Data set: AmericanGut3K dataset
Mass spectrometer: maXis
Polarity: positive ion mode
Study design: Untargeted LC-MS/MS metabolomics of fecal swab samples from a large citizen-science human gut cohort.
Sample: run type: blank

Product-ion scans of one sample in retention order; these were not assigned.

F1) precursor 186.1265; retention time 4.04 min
- 163.1134 100
- 181.1255 46
- 145.1052 36
- 186.1291 27
- 127.0917 17
- 165.1114 17
- 75.0250 14
- 161.9731 12
- 155.1890 12
- 146.1084 11

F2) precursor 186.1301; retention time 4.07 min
- 163.1136 100
- 186.1321 23
- 164.1124 13
- 127.0933 12
- 145.1029 12
- 162.0102 11
- 79.0201 10
- 181.1293 9
- 89.0448 8
- 159.0061 7

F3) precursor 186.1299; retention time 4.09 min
- 163.1156 100
- 145.1056 23
- 181.1262 14
- 146.1102 11
- 127.0952 10
- 186.1300 8
- 164.1190 7
- 75.0293 7
- 163.0792 5
- 174.9139 5

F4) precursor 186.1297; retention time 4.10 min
- 163.1156 100
- 181.1251 41
- 145.1023 22
- 121.0666 12
- 75.0250 11
- 164.1169 10
- 127.0918 9
- 84.9610 6
- 182.1282 6
- 144.9826 6

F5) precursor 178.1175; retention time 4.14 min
- 119.0483 100
- 91.0529 31
- 97.9929 25
- 92.8836 19
- 149.0100 14
- 155.9758 14
- 162.1301 13
- 92.9407 11
- 132.9780 11
- 171.9402 10

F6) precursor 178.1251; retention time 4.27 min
- 178.1251 100
- 119.0490 17
- 91.0540 13
- 154.9350 7
- 140.9312 6
- 172.9493 6

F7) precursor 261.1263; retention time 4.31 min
- 201.1076 100
- 147.0532 75
- 259.1130 75
- 226.8726 50
- 197.9680 36

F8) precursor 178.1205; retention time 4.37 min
- 178.1233 100
- 119.0484 39
- 91.0557 10
- 87.8764 10
- 97.9899 7
- 131.0038 7
- 118.9136 6
- 137.9632 6
- 160.0721 5

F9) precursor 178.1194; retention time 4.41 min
- 178.1221 100
- 119.0493 22
- 174.0238 7
- 163.9350 4
- 158.9596 4

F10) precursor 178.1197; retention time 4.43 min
- 178.1214 100
- 119.0469 24
- 140.9992 10
- 147.0244 7

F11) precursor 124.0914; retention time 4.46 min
- 99.9471 100
- 78.0327 82

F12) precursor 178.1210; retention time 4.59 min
- 178.1215 100
- 119.0491 11
- 159.0079 10
- 119.0356 6
- 161.1361 6
- 147.0130 5
- 136.0685 5
- 128.9510 4
- 167.0879 3

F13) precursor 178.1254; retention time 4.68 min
- 178.1215 100
- 119.0490 13
- 118.0891 7
- 162.9817 7
- 126.0299 7
- 91.0538 5
- 154.9380 5
- 92.0532 5
- 118.9995 5
- 164.0471 5

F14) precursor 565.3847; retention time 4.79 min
- 563.3765 100
- 565.3860 12
- 563.2575 7
- 418.1194 4
- 553.4215 4
- 118.0381 4
- 101.0600 4
- 199.0413 4
- 563.1398 4
- 264.8706 3

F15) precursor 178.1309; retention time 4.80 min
- 119.0482 100
- 149.9963 40
- 92.0564 39
- 117.0307 38
- 154.9430 31
- 74.9283 28
- 90.9749 25
- 102.9452 25
- 175.0422 24
- 172.9410 22

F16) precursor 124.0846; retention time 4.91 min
- 124.0860 100
- 97.9897 6
- 107.0606 5

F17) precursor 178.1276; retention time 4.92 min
- 119.0484 100
- 174.9810 24
- 123.0173 21
- 119.0844 15
- 125.0590 13

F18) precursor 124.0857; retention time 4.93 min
- 124.0860 100
- 107.0650 5

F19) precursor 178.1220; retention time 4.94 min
- 178.1207 100
- 119.0491 11
- 97.9896 6
- 96.0144 6
- 148.0839 5
- 136.9439 4
- 149.0108 4

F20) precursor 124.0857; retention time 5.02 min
- 124.0859 100
- 79.0531 5

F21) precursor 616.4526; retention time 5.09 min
- 331.9503 100
- 393.9743 88
- 269.9312 87
- 413.9775 85
- 245.9351 66
- 268.9294 65
- 287.9461 61
- 291.9384 60
- 206.9669 57
- 246.9210 57

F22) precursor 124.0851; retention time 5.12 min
- 124.0865 100
- 83.0564 8
- 79.0584 7
- 84.9594 6
- 113.9629 5

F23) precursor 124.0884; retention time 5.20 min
- 124.0865 100
- 92.0130 9
- 113.9631 7
- 79.0553 5

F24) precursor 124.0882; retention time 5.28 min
- 124.0855 100
- 81.0684 5
- 83.0629 4
- 104.0100 3

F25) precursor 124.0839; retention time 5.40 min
- 124.0863 100
- 84.0443 13

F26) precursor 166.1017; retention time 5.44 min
- 124.0857 100
- 84.9572 66
- 125.9840 45
- 143.9974 28
- 148.0832 25
- 125.0678 21
- 126.0745 19
- 125.0453 18

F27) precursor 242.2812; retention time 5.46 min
- 113.9820 100
- 136.9656 74
- 231.0677 67
- 137.0510 49
- 205.1895 44

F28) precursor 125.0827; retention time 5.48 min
- 125.0843 100
- 84.9559 31
- 102.9663 25
- 83.0606 24
- 120.0200 17

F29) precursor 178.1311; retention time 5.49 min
- 119.0474 100
- 137.0511 36
- 176.0251 34
- 123.1204 27
- 120.0497 19
- 162.1143 18
- 74.9317 13
- 150.0715 13

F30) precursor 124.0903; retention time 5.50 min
- 99.9477 100
- 84.0455 61
- 79.0522 49
- 95.0499 47

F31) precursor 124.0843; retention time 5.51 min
- 124.0871 100
- 113.9630 3
- 114.9717 3

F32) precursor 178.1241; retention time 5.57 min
- 178.1238 100
- 119.0480 42
- 160.0890 11
- 91.0552 10
- 118.0619 8
- 162.9831 8
- 161.1211 6
- 120.0519 5

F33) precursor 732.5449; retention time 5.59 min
- 732.5521 100
- 645.3174 68
- 349.2634 62
- 116.9589 57
- 291.1658 57
- 119.9655 55
- 115.9772 43
- 146.1088 43
- 412.9920 43
- 371.1648 41

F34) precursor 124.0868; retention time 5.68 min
- 124.0860 100
- 107.0599 7

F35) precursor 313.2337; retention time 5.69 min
- 313.2353 100
- 223.1812 10
- 273.1410 9
- 137.1011 9
- 127.1102 9
- 300.0671 9
- 280.2279 9
- 293.2062 9
- 287.8601 8
- 311.1846 8

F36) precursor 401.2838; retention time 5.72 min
- 401.2885 100
- 355.8945 12
- 145.0033 11
- 188.0213 11
- 220.0304 9
- 399.2787 9
- 227.0280 8
- 331.9500 8
- 357.9908 8
- 250.9080 8

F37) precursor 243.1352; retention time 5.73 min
- 243.1319 100
- 212.9590 13
- 163.9865 12
- 128.9511 11
- 197.1335 11
- 85.0984 10
- 191.1424 9
- 241.1594 9
- 202.9643 8

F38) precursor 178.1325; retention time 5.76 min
- 119.0451 100
- 91.0594 49
- 140.9400 49
- 115.9999 31

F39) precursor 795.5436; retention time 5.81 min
- 795.5491 100
- 643.0127 9
- 733.8554 8
- 476.9915 7
- 126.0669 7
- 756.4335 7
- 557.0522 7
- 728.0101 7
- 730.8792 6
- 746.0185 6

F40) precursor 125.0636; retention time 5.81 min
- 84.0457 100

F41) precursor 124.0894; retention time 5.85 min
- 124.0856 100
- 83.0595 12
- 79.0144 6
- 84.0526 5
- 113.9619 5

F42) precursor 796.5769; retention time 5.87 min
- 164.9266 100
- 339.0272 53
- 397.8619 52
- 85.0754 41
- 488.8574 41
- 752.9717 36
- 650.0565 34
- 98.9180 33
- 789.8469 33
- 350.2510 31

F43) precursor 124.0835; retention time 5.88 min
- 124.0854 100
- 84.0564 4
- 88.9932 3
- 84.0446 3

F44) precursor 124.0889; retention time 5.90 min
- 124.0855 100
- 109.9403 2
- 99.9451 2
- 81.0685 2

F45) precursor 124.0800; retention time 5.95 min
- 107.0581 100
- 109.0338 97
- 113.9615 87
- 100.9516 67

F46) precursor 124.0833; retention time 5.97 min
- 124.0850 100
- 116.1217 7
- 95.0546 6
- 117.9522 4

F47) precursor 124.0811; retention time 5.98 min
- 95.0498 100
- 105.0447 97

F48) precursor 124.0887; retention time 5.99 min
- 124.0873 100
- 81.0646 3
- 113.9654 3
- 99.9482 2

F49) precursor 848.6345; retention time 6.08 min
- 848.6360 100
- 117.0912 48
- 491.2480 26
- 667.0361 25
- 157.1246 24
- 185.1248 22
- 786.0112 21
- 442.5182 20
- 684.2890 20
- 191.1085 19

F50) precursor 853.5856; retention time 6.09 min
- 853.5914 100
- 849.6380 7
- 653.2986 5
- 810.8198 5
- 772.4812 4
- 711.8262 4
- 718.1384 4
- 263.0214 3
- 742.0212 3
- 196.8709 3

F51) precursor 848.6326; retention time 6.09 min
- 848.6381 100
- 806.0024 66
- 832.6033 57
- 115.0624 54
- 99.0763 45
- 801.2303 43
- 552.9904 41
- 789.2442 41
- 715.0621 39
- 176.1315 38

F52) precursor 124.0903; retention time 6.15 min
- 124.0869 100
- 99.9482 3

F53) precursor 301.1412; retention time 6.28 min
- 301.1429 100
- 274.0361 14
- 285.0400 8
- 215.0880 8
- 200.0375 8
- 109.1038 7
- 136.9320 7
- 284.1615 7
- 238.1842 7
- 161.1388 7

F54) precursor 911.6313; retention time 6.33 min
- 911.6340 100
- 515.6968 9
- 168.9368 9
- 908.6368 8
- 577.7672 7
- 864.4244 7
- 287.1597 6
- 639.9564 6
- 878.0459 6
- 201.9186 5

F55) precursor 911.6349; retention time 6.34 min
- 911.6307 100
- 908.7077 10
- 907.6700 8
- 657.7571 7
- 869.5162 7
- 271.8250 6
- 346.9864 6
- 346.8325 5
- 510.2250 5
- 522.2111 5

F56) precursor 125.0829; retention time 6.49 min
- 125.0847 100
- 84.9553 9

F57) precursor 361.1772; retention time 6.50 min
- 361.1764 100
- 359.2378 14
- 95.0832 10
- 132.9850 9
- 202.0971 9
- 232.0709 9
- 334.2239 9
- 251.2394 7
- 147.0456 6
- 252.2308 6

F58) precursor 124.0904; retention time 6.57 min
- 80.0503 100
- 79.0550 96
- 107.0647 85

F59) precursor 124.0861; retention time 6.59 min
- 124.0861 100
- 83.0585 9

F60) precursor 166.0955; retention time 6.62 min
- 166.0983 100
- 124.0861 86
- 122.0663 6
- 125.0820 6
- 152.9729 6
- 125.9888 5
- 126.0773 4
- 107.0617 4
- 125.0669 4

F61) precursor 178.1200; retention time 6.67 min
- 178.1213 100
- 119.0484 25
- 91.0538 12
- 121.0740 8
- 163.0891 8
- 156.9855 5
- 120.0510 5

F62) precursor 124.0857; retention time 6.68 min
- 124.0864 100
- 84.0441 6
- 83.0592 5

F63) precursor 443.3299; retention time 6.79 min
- 443.3362 100
- 298.8260 11
- 383.1558 10
- 422.9908 10
- 261.0444 9
- 364.3293 8
- 89.0605 8
- 217.0833 8
- 164.9284 7
- 440.3091 7

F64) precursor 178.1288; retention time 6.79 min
- 119.0500 100
- 119.0344 38
- 161.1054 27
- 136.9347 25
- 91.0518 21
- 136.0845 20
- 92.0455 17

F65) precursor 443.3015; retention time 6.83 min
- 443.3005 100
- 398.8163 38
- 80.9481 27
- 394.2571 27
- 233.0798 25
- 95.0813 23
- 295.9543 22
- 345.2225 22
- 413.1678 22
- 359.0368 21

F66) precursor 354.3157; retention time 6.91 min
- 331.3008 100
- 354.3203 69
- 113.0775 35
- 147.0808 35
- 117.0745 32
- 349.3152 23
- 332.3051 22
- 167.1810 19
- 313.2925 18
- 114.0789 17

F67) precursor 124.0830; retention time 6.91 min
- 124.0860 100
- 84.0470 2

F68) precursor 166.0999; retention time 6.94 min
- 124.0860 100
- 166.0974 40
- 125.0880 13
- 149.0907 7
- 133.9803 6
- 148.0952 5
- 135.0550 5
- 109.0774 4

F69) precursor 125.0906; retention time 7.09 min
- 84.0536 100

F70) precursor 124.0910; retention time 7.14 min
- 83.0578 100

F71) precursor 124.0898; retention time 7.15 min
- 124.0867 100
- 83.0611 2
- 84.0450 1
- 116.9564 1

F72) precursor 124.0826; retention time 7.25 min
- 84.0399 100
- 98.0964 73

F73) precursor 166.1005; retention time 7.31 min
- 166.0973 100
- 124.0864 52
- 125.0740 14
- 84.9602 8
- 150.0741 7

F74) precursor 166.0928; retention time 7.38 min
- 124.0862 100
- 125.0859 14
- 125.0692 11
- 150.0625 7
- 121.0764 5
- 148.0867 5

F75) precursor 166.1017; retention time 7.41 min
- 124.0844 100
- 125.0727 15
- 148.8324 7
- 151.0471 7
- 149.0867 7
- 123.0716 6
- 149.0321 5
- 83.0615 5

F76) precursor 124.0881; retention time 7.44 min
- 124.0859 100
- 83.0606 3
- 84.0415 1

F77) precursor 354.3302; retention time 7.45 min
- 331.3018 100
- 354.3259 43
- 313.2919 21
- 332.3007 20
- 75.0244 14
- 131.0878 11
- 349.3067 11
- 145.1036 10
- 117.0716 9
- 147.0814 9

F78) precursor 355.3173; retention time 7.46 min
- 331.3015 100
- 113.0763 26
- 349.3128 21
- 332.3031 19
- 129.0941 13
- 171.0502 11
- 168.0002 10
- 121.0711 10
- 219.8558 10
- 107.0524 9

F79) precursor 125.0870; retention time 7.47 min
- 83.0603 100
- 107.0637 64
- 85.0395 38
- 84.0804 36

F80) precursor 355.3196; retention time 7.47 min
- 331.2998 100
- 332.3040 26
- 313.2929 24
- 75.0238 17
- 147.0798 12
- 117.0735 11
- 121.0729 11
- 93.0363 9
- 296.2656 9
- 79.0230 9

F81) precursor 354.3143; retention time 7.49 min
- 331.3019 100
- 354.3193 53
- 313.2898 31
- 332.3055 20
- 131.0888 14
- 314.2980 10
- 89.0413 9
- 101.0458 9
- 147.0801 9
- 189.1263 8

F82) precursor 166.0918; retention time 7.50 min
- 124.0864 100
- 123.0936 7
- 148.0832 7
- 85.0389 5
- 125.0669 5

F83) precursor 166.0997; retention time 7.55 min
- 166.0977 100
- 124.0853 73
- 125.0719 13
- 121.8656 6
- 85.0370 5
- 108.9627 5
- 150.0648 4
- 83.0556 4
- 84.0435 3
- 108.9980 3

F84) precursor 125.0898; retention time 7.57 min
- 108.7611 100
- 107.0579 55

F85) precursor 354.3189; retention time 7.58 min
- 331.3025 100
- 354.3146 26
- 117.0725 24
- 332.3029 23
- 295.2722 12
- 91.1092 12
- 131.0882 12
- 149.0928 11
- 114.0864 11
- 120.0631 9

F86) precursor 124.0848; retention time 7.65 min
- 124.0862 100
- 107.0609 3
- 106.8876 2
- 83.0598 2
- 84.0560 1

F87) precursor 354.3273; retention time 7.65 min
- 331.3040 100
- 313.2860 27
- 117.0701 20
- 332.3082 13
- 135.0838 11
- 314.2872 7
- 349.3062 6
- 95.0158 6
- 181.1284 6
- 352.2517 6

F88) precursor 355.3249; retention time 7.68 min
- 331.3022 100
- 332.3061 39
- 349.3159 33
- 127.0959 22
- 77.0054 15
- 147.0838 13
- 131.0918 11
- 243.2247 11
- 113.9614 11
- 307.8062 11

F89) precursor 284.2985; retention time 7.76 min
- 284.2943 100
- 259.8959 19
- 97.1027 9
- 125.1351 8
- 241.8558 7
- 236.8787 6

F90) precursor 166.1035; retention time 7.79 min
- 124.0872 100
- 151.0116 12
- 139.1193 10
- 120.0798 8
- 84.0401 7
- 125.0708 6
- 109.9565 6
- 125.0938 5
- 83.0590 4

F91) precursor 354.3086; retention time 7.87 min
- 331.3047 100
- 313.2988 23
- 117.0727 16
- 77.0060 14
- 99.0632 12
- 332.3000 11
- 349.3123 10
- 333.3061 10
- 75.0267 9
- 150.0990 8

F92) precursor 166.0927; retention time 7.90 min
- 124.0865 100
- 89.0125 7
- 84.0434 6
- 148.0894 6
- 110.0579 5
- 125.0620 5
- 142.9649 5
- 149.0179 4
- 125.0881 4

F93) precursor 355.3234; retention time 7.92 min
- 331.3010 100
- 332.3087 21
- 77.0025 21
- 355.3225 14
- 113.0787 12
- 97.0459 12
- 314.2939 12
- 75.0251 11
- 313.2883 11
- 147.0826 10

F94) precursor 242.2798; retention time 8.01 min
- 242.2830 100
- 184.8861 7
- 85.0967 5
- 196.9042 4

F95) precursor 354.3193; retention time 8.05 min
- 331.3033 100
- 354.3155 85
- 349.3096 23
- 77.0025 22
- 313.2910 19
- 332.3073 17
- 147.0861 16
- 351.3241 9
- 99.0427 8
- 308.8911 8

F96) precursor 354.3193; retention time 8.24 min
- 331.3016 100
- 313.2910 54
- 354.3206 38
- 314.2949 22
- 332.3060 18
- 350.3141 14
- 77.0034 12
- 338.3504 12
- 293.0500 10
- 113.0762 9

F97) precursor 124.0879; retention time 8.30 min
- 124.0863 100
- 80.9775 1

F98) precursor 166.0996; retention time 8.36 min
- 124.0861 100
- 166.0960 87
- 151.0093 11
- 84.0432 9
- 123.0936 9
- 142.9684 5
- 83.0589 4
- 149.0723 4
- 125.0821 4
- 148.0862 4

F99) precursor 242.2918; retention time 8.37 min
- 85.1011 100
- 201.1147 34
- 197.0806 33
- 203.8738 25

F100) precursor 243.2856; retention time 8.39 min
- 228.9151 100
- 184.8921 88
- 85.1011 83
- 159.0886 67

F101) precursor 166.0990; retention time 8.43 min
- 166.0966 100
- 124.0870 42
- 125.0885 12
- 125.0693 4
- 84.0426 2
- 148.0887 2
- 149.0816 2

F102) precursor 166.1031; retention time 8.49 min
- 124.0869 100
- 150.0713 17
- 121.0580 6
- 125.0917 5
- 152.9660 5
- 148.0849 5
- 123.0913 5
- 120.0825 4
- 124.1254 4

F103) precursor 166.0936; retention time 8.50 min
- 166.0970 100
- 124.0858 40
- 84.0427 7
- 126.0660 6
- 125.0829 6
- 83.0606 3
- 102.9484 3
- 107.0579 3
- 150.0661 2
- 84.0811 2

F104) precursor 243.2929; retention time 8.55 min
- 243.2906 100
- 99.1167 44
- 134.0706 42
- 155.0790 40
- 135.0762 33
- 141.0921 33
- 236.8738 23

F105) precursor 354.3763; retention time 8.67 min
- 354.3735 100
- 337.1951 11
- 273.2224 9
- 287.0027 9
- 278.0971 8
- 284.1576 8
- 263.1263 7
- 335.2791 7
- 274.0844 6
- 269.1085 6

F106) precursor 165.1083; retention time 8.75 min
- 124.0860 100
- 165.1112 36
- 83.0572 10
- 153.9585 7
- 123.0949 7
- 123.0406 5
- 125.0845 5

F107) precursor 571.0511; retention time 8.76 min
- 571.0566 100
- 211.0424 11
- 139.0737 9
- 251.2050 9
- 555.4749 9
- 141.1636 9
- 525.4042 9
- 81.0302 8
- 568.7344 8
- 428.0603 8

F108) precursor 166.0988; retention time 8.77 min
- 166.0963 100
- 124.0865 69
- 125.0726 10
- 125.0917 8
- 148.0838 6
- 123.0903 4
- 96.0575 4
- 84.0460 4
- 122.0831 3
- 124.1542 3

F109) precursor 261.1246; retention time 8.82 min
- 201.0826 100
- 178.1344 77
- 231.8760 60

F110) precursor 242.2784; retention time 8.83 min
- 85.1017 100
- 200.9241 69
- 85.0636 43
- 134.0696 40
- 107.0569 37
- 86.1046 35
- 186.0964 31

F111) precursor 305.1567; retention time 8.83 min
- 305.1561 100
- 303.1432 8
- 212.2327 7
- 211.2663 7
- 113.0596 6
- 213.2450 5

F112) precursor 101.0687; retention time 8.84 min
- 101.0699 100
- 89.0093 6

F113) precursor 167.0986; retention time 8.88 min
- 124.0870 100
- 167.0996 21
- 84.0429 10
- 125.0825 9
- 125.0667 8
- 152.0056 4
- 107.0601 4
- 151.0165 4
- 150.0642 3
- 148.0883 3

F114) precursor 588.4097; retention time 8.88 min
- 117.0909 100
- 588.4076 95
- 175.1170 75
- 81.0319 61
- 186.1082 61
- 548.2148 57
- 204.1433 55
- 471.3080 54
- 107.9692 50
- 182.1259 50

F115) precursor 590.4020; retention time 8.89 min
- 590.3958 100
- 175.1308 41
- 310.3143 22
- 588.5716 22
- 587.5347 19
- 81.0307 18
- 226.0877 15
- 305.8454 13
- 371.7427 13
- 371.2453 12

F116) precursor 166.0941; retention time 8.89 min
- 166.0970 100
- 124.0854 58
- 125.0878 9
- 125.0713 5
- 83.0631 4
- 126.0434 3
- 148.0835 2
- 149.0934 2
- 117.0542 2
- 148.0483 2

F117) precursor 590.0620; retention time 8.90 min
- 590.0674 100
- 587.5506 19
- 233.1731 10
- 190.9027 9
- 186.1218 9
- 588.5434 9
- 117.0902 7
- 251.2377 6
- 419.2697 6
- 588.3949 6

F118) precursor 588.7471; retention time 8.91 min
- 186.1280 100
- 233.1733 82
- 558.0297 56
- 582.7103 55
- 227.8109 53
- 306.2083 51
- 247.8343 49
- 585.4783 49
- 583.4193 47
- 81.0267 44
